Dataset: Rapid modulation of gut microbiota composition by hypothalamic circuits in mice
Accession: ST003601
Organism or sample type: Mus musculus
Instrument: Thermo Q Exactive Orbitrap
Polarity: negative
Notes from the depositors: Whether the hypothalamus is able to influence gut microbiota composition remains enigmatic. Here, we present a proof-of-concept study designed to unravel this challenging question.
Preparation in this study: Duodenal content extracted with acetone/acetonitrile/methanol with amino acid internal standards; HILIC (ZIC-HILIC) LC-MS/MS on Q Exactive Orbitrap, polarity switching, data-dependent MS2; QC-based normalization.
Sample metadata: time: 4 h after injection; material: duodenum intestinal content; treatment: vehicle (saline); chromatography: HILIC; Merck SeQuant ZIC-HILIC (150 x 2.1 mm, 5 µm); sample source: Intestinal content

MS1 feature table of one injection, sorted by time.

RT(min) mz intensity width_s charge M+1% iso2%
31.47 183.0118 2.6e4 29 - - -
31.52 91.0018 6.3e5 65 - - -
31.52 183.0053 1.5e5 78 - - -
31.52 171.8328 3.4e4 68 - - -
31.52 213.9115 3.1e4 49 - - -
31.52 304.2362 3.1e4 139 - - -
31.52 137.9063 2.4e4 55 - - -
31.52 142.0158 2.0e4 81 - - -
31.52 382.1306 1.8e4 29 - - -
31.52 203.0576 1.7e4 26 - - -
31.58 137.0004 6.6e4 36 - - -
31.58 188.0571 3.4e4 13 - - -
31.58 87.0036 3.1e4 36 - - -
31.58 94.0122 2.8e4 49 - - -
31.58 156.0676 2.8e4 149 - - -
31.58 169.0154 2.2e4 55 - - -
31.58 401.2914 1.7e4 45 - - -
31.63 91.0180 3.7e4 71 - - -
31.63 101.9820 3.2e4 90 - - -
31.63 255.0292 2.7e4 94 - - -
31.63 177.9142 2.2e4 32 - - -
31.63 62.0017 2.2e4 29 - - -
31.63 127.0415 1.5e4 26 - - -
31.69 132.8691 8.1e5 20 - - -
31.69 140.0113 6.8e4 32 - - -
31.69 146.9730 5.1e4 23 - - -
31.69 143.8662 2.2e4 19 - - -
31.69 169.0631 2.0e4 19 - - -
31.74 187.0623 3.7e4 107 - - -
31.74 90.9871 3.4e4 23 - - -
31.74 135.8959 2.2e4 26 - - -
31.79 164.8920 3.0e4 107 - - -
31.79 144.0314 2.8e4 78 - - -
31.79 216.8808 2.5e4 16 - - -
31.79 205.0369 2.4e4 39 - - -
31.85 119.9502 3.8e4 26 - - -
31.85 174.9786 2.6e4 19 - - -
31.85 160.0425 2.1e4 61 - - -
31.90 229.0039 1.8e5 219 - - -
31.90 104.0363 4.7e4 129 - - -
31.90 173.0940 2.9e4 39 - - -
31.90 144.0466 2.9e4 104 - - -
31.90 267.0207 2.7e4 39 - - -
31.90 130.0425 1.6e4 23 - - -
31.95 121.9454 8.8e5 29 - - -
31.95 84.0208 3.3e4 97 - - -
31.95 243.0627 3.3e4 23 - - -
31.95 177.0314 1.9e4 26 - - -
32.01 90.9802 1.0e5 26 - - -
32.01 123.9356 2.4e4 32 - - -
32.06 146.9730 5.0e4 49 - - -
32.06 180.9245 3.2e4 91 - - -
32.06 183.0183 3.0e4 49 - - -
32.06 327.0951 2.5e4 29 - - -
32.06 229.9376 2.5e4 62 - - -
32.06 178.0522 2.3e4 29 - - -
32.12 137.0003 6.5e4 13 - - -
32.12 160.0627 2.1e4 78 - - -
32.12 199.1097 1.9e4 29 - - -
32.17 183.0006 1.5e5 32 - - -
32.17 135.0519 3.4e4 58 - - -
32.17 160.0164 2.1e4 39 - - -
32.17 184.9852 2.0e4 42 - - -
32.17 163.0414 1.9e4 42 - - -
32.22 84.0096 1.4e5 84 - - -
32.22 229.0178 2.8e4 36 - - -
32.22 68.0142 2.7e4 42 - - -
32.22 204.9326 2.4e4 39 - - -
32.22 157.0518 2.1e4 23 - - -
32.22 331.9191 1.7e4 45 - - -
32.28 132.8691 9.1e5 39 - - -
32.28 133.9967 2.8e4 97 - - -
32.28 353.2004 2.8e4 46 - - -
32.28 137.9679 2.8e4 16 - - -
32.28 91.0209 2.7e4 16 - - -
32.28 132.0679 2.6e4 32 - - -
32.33 189.0782 2.4e4 20 - - -
32.33 143.0724 1.6e4 36 - - -
32.39 189.0419 2.6e4 46 - - -
32.39 143.0361 2.6e4 26 - - -
32.39 161.8769 2.5e4 36 - - -
32.44 166.8343 2.8e4 39 - - -
32.44 151.0526 2.2e4 23 - - -
32.50 129.9376 3.0e4 62 - - -
32.50 200.9320 2.4e4 26 - - -
32.50 182.9589 2.4e4 29 - - -
32.55 255.0296 3.2e4 42 - - -
32.55 263.8912 2.5e4 23 - - -
32.61 167.0110 1.7e4 23 - - -
32.66 183.0051 1.3e5 65 - - -
32.66 191.1084 2.4e4 45 - - -
32.66 148.0165 1.9e4 55 - - -
